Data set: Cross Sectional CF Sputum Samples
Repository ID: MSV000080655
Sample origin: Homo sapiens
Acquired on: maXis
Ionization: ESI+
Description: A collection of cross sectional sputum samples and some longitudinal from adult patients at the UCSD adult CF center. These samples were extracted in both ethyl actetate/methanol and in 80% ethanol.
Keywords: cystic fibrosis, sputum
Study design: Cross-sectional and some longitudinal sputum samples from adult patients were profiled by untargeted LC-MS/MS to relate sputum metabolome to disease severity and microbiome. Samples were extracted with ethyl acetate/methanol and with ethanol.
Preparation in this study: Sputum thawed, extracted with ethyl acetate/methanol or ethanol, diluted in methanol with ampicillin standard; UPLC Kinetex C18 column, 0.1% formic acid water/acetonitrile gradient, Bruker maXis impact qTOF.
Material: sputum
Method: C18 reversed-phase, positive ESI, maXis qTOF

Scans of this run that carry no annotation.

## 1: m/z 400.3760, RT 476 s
(70.8997 : 8)
(134.9840 : 8)
(173.0509 : 8)
(173.7919 : 7)
(176.0558 : 7)
(185.1578 : 7)
(271.0165 : 9)
(311.2869 : 100)
(311.3297 : 11)
(312.2919 : 18)

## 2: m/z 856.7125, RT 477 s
(161.8233 : 16)
(184.0616 : 100)
(267.8740 : 16)
(283.0112 : 13)
(359.8689 : 15)
(505.1012 : 16)
(516.4678 : 16)
(570.0226 : 15)
(575.4891 : 17)
(856.7087 : 19)

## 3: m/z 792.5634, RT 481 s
(184.0627 : 42)
(246.1056 : 15)
(352.2727 : 21)
(413.7887 : 15)
(560.3768 : 14)
(605.5474 : 100)
(606.5504 : 46)
(788.6116 : 19)
(789.6219 : 15)
(790.6212 : 16)

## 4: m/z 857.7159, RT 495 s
(147.9728 : 9)
(157.0862 : 10)
(184.0617 : 100)
(185.0638 : 15)
(506.3441 : 8)
(577.5273 : 10)
(661.7862 : 8)
(666.4808 : 8)
(726.3216 : 7)
(854.7089 : 8)

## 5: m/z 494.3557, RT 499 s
(98.9685 : 17)
(162.0385 : 13)
(291.1886 : 12)
(301.0336 : 13)
(322.3405 : 100)
(323.3387 : 19)
(340.3976 : 13)
(353.2550 : 12)
(420.3202 : 12)
(453.3298 : 13)

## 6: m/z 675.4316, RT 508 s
(89.0433 : 25)
(101.0977 : 15)
(104.0274 : 18)
(176.0454 : 16)
(260.1126 : 14)
(337.8973 : 15)
(349.2056 : 100)
(350.2092 : 32)
(417.1930 : 14)
(521.3409 : 16)

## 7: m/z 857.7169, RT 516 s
(156.0539 : 9)
(184.0620 : 100)
(185.0684 : 16)
(193.0309 : 9)
(286.2939 : 7)
(339.2982 : 7)
(536.7079 : 8)
(592.5048 : 8)
(725.5458 : 12)
(854.5842 : 7)

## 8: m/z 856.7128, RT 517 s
(86.0767 : 8)
(184.0625 : 100)
(185.0642 : 11)
(425.2870 : 8)
(666.4758 : 11)
(725.5511 : 9)
(726.5622 : 9)
(727.5595 : 14)
(853.6939 : 8)
(856.7121 : 19)

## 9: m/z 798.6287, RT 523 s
(86.0810 : 12)
(184.0615 : 100)
(184.0958 : 8)
(185.0691 : 9)
(204.0892 : 8)
(282.8289 : 10)
(351.2181 : 10)
(388.1340 : 9)
(794.5349 : 8)
(798.6257 : 8)

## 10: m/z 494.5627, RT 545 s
(96.9234 : 11)
(142.0619 : 12)
(144.9724 : 10)
(167.0597 : 12)
(188.9372 : 12)
(251.0327 : 11)
(295.9673 : 10)
(349.1678 : 10)
(449.2290 : 10)
(494.5575 : 100)

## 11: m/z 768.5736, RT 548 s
(120.9469 : 15)
(133.0668 : 10)
(163.9948 : 14)
(165.1483 : 11)
(184.0617 : 100)
(284.2556 : 12)
(362.0029 : 12)
(627.5222 : 14)
(725.4981 : 20)
(764.5334 : 11)

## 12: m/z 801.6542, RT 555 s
(50.9022 : 10)
(93.0883 : 10)
(146.9680 : 15)
(184.0612 : 100)
(185.0634 : 24)
(351.0167 : 11)
(360.9485 : 10)
(474.9306 : 10)
(606.5552 : 10)
(621.4641 : 10)
